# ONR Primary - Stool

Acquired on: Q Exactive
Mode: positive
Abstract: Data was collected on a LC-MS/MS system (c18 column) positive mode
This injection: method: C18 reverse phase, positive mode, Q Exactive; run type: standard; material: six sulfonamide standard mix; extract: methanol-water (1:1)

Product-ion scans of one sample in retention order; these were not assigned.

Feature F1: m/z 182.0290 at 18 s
113.963 (39), 116.966 (195), 124.979 (32), 130.982 (142), 140.916 (33), 144.997 (43), 156.998 (52), 159.013 (999)

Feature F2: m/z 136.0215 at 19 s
56.965 (155), 76.933 (43), 84.960 (76), 95.963 (34), 97.008 (61), 99.003 (71), 107.085 (36), 113.019 (289), 122.019 (813), 136.021 (999)

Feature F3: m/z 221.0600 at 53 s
74.022 (52), 90.977 (108), 157.978 (59), 185.082 (107), 186.090 (549), 189.778 (62), 221.059 (999)

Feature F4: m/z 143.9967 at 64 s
84.960 (999), 97.008 (121), 102.970 (251), 120.024 (269), 120.981 (112), 122.019 (502)

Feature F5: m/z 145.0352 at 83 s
84.960 (199), 97.008 (100), 102.970 (33), 104.009 (25), 121.966 (27), 122.019 (999)

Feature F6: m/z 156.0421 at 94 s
72.937 (575), 74.097 (254), 90.948 (269), 113.964 (652), 114.967 (65), 115.964 (168), 130.063 (51), 131.974 (285), 132.977 (64), 156.042 (999)

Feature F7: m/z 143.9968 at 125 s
84.960 (999), 97.008 (178), 102.970 (244), 120.024 (413), 120.981 (98), 121.966 (23), 122.019 (558), 134.012 (31)

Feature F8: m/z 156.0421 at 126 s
72.937 (804), 74.097 (169), 90.948 (313), 113.964 (955), 114.966 (172), 115.964 (208), 130.063 (124), 131.974 (497), 132.976 (123), 156.042 (999)

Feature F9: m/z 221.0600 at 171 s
90.977 (10), 107.060 (11), 108.068 (46), 170.071 (15), 185.082 (190), 186.090 (488), 187.093 (35), 221.059 (999)

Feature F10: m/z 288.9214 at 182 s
90.977 (999), 148.088 (81), 158.007 (110), 160.014 (84), 169.199 (72), 191.170 (69), 220.935 (139)

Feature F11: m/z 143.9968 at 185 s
56.965 (25), 78.997 (24), 84.960 (999), 97.008 (190), 102.970 (265), 120.023 (473), 120.981 (95), 121.966 (70), 122.019 (843), 134.012 (27)

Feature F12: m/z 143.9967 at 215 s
56.965 (26), 84.960 (999), 88.023 (26), 97.008 (192), 102.970 (246), 120.024 (382), 120.981 (88), 121.966 (67), 122.019 (819), 134.012 (35)

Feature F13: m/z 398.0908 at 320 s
258.080 (51), 276.091 (138), 298.074 (80), 316.085 (635), 328.084 (103), 334.096 (210), 346.095 (63), 360.073 (58), 370.059 (113), 398.091 (999)

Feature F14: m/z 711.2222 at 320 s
276.090 (28), 298.074 (28), 316.085 (138), 334.096 (28), 370.061 (32), 398.091 (999), 399.093 (66), 416.101 (327)

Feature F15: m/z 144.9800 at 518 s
62.929 (211), 103.955 (100), 120.965 (57), 121.966 (999), 144.982 (26)

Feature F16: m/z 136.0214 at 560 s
53.998 (11), 99.057 (13), 107.085 (12), 108.055 (13), 109.076 (31), 121.089 (16), 136.021 (999)

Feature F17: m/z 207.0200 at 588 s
115.964 (999), 116.972 (43), 133.975 (305), 156.990 (21), 165.992 (58), 184.002 (107)

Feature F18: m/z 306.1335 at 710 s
55.055 (40), 57.070 (29), 83.086 (123), 90.977 (999), 165.214 (28), 167.994 (448), 238.909 (41), 260.885 (36), 306.134 (145)

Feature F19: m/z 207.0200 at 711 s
83.060 (21), 115.964 (999), 116.972 (56), 124.087 (38), 133.974 (348), 148.087 (34), 156.991 (36), 165.113 (58), 165.991 (63), 184.001 (106)

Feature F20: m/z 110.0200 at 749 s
69.934 (124), 70.942 (22), 72.937 (72), 77.999 (23), 87.004 (999), 88.004 (69), 90.948 (30), 96.009 (172), 97.010 (36)
